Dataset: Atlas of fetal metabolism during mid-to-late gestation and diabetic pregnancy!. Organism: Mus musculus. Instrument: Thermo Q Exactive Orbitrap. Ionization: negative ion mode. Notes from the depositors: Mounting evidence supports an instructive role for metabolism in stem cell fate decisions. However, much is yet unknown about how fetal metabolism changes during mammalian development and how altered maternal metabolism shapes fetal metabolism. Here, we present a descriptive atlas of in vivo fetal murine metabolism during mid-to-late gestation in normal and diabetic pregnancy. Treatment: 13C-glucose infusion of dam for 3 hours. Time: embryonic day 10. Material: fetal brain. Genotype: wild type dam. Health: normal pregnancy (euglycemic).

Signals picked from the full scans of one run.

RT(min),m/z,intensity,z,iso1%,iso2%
7.16,299.968,2.6e4,-,-,-
7.22,297.972,2.4e5,-,-,-
7.22,506.123,2.1e5,-,-,-
7.22,364.091,1.7e5,-,-,-
7.22,387.164,1.6e5,-,-,-
7.22,631.139,1.0e5,-,-,-
7.22,330.076,6.6e4,-,-,-
7.22,162.957,5.7e4,-,-,-
7.22,232.082,5.4e4,-,-,-
7.22,756.154,5.2e4,-,-,-
7.22,329.123,4.2e4,-,-,-
7.22,361.091,3.4e4,-,-,-
7.22,170.946,2.9e4,-,-,-
7.22,171.029,2.5e4,-,-,-
7.22,527.087,2.5e4,-,-,-
7.27,310.090,1.6e5,-,-,-
7.27,279.076,1.5e5,-,-,-
7.27,168.042,5.5e4,-,-,-
7.27,636.174,5.3e4,-,-,-
7.27,88.017,5.2e4,-,-,-
7.27,175.060,4.7e4,-,-,-
7.27,632.116,4.3e4,-,-,-
7.27,88.048,4.0e4,-,-,-
7.27,757.130,3.8e4,-,-,-
7.27,88.029,3.3e4,-,-,-
7.27,404.112,3.3e4,-,-,-
7.27,886.203,3.1e4,-,-,-
7.27,761.189,3.0e4,-,-,-
7.27,254.248,2.3e4,-,-,-
7.27,189.040,2.1e4,-,-,-
7.27,185.081,2.0e4,-,-,-
7.27,226.954,1.9e4,-,-,-
7.32,304.070,2.3e5,-,-,-
7.32,630.119,1.9e5,-,-,-
7.32,142.997,1.8e5,-,-,-
7.32,755.134,1.5e5,-,-,-
7.32,880.149,1.0e5,-,-,-
7.32,305.074,8.2e4,-,-,-
7.32,511.159,5.7e4,-,-,-
7.32,242.991,4.6e4,-,-,-
7.32,255.076,4.1e4,-,-,-
7.32,197.974,4.1e4,-,-,-
7.32,128.001,2.6e4,-,-,-
7.32,181.997,2.2e4,-,-,-
7.32,213.077,2.1e4,-,-,-
7.32,468.095,1.9e4,-,-,-
7.32,137.026,1.8e4,-,-,-
7.37,335.094,1.5e5,1,16,-
7.37,374.036,1.3e5,-,-,-
7.37,182.899,1.1e5,-,-,-
7.37,183.030,1.0e5,-,-,-
7.37,250.020,9.7e4,-,-,-
7.37,182.954,8.0e4,-,-,-
7.37,125.965,7.3e4,-,-,-
7.37,80.964,6.5e4,-,-,-
7.37,173.044,6.4e4,-,-,-
7.37,125.986,6.3e4,-,-,-
7.37,126.040,6.0e4,-,-,-
7.37,167.996,5.9e4,-,-,-
7.37,228.080,5.4e4,-,-,-
7.37,88.061,5.2e4,-,-,-
7.37,106.979,5.2e4,-,-,-
7.37,207.989,4.7e4,-,-,-
7.37,130.100,3.9e4,-,-,-
7.37,128.006,3.6e4,-,-,-
7.37,314.018,3.5e4,-,-,-
7.37,184.934,3.4e4,-,-,-
7.37,195.124,3.4e4,-,-,-
7.37,254.033,2.9e4,-,-,-
7.37,334.071,2.8e4,-,-,-
7.37,134.960,2.8e4,-,-,-
7.37,114.957,2.2e4,-,-,-
7.37,333.060,1.8e4,-,-,-
7.42,298.023,2.3e5,-,-,-
7.42,163.999,2.3e5,-,-,-
7.42,123.996,2.2e5,-,-,-
7.42,249.064,7.5e4,-,-,-
7.42,145.107,6.7e4,-,-,-
7.42,202.071,5.9e4,-,-,-
7.42,248.976,4.7e4,-,-,-
7.42,174.991,4.3e4,-,-,-
7.42,334.044,3.7e4,-,-,-
7.42,309.109,3.7e4,-,-,-
7.42,81.951,3.6e4,-,-,-
7.42,363.073,3.5e4,-,-,-
7.42,182.948,2.1e4,-,-,-
7.47,175.050,2.1e5,-,-,-
7.47,874.094,1.8e5,1,29,33
7.47,278.998,1.2e5,-,-,-
7.47,999.109,1.0e5,-,-,-
7.47,191.055,7.7e4,-,-,-
7.47,112.986,6.8e4,-,-,-
7.47,315.050,6.7e4,-,-,-
7.47,190.013,4.2e4,-,-,-
7.47,413.156,4.0e4,-,-,-
7.47,175.006,3.8e4,-,-,-
7.47,105.054,3.2e4,-,-,-
7.47,278.248,2.9e4,-,-,-
7.47,270.065,2.8e4,-,-,-
7.47,163.986,2.7e4,-,-,-
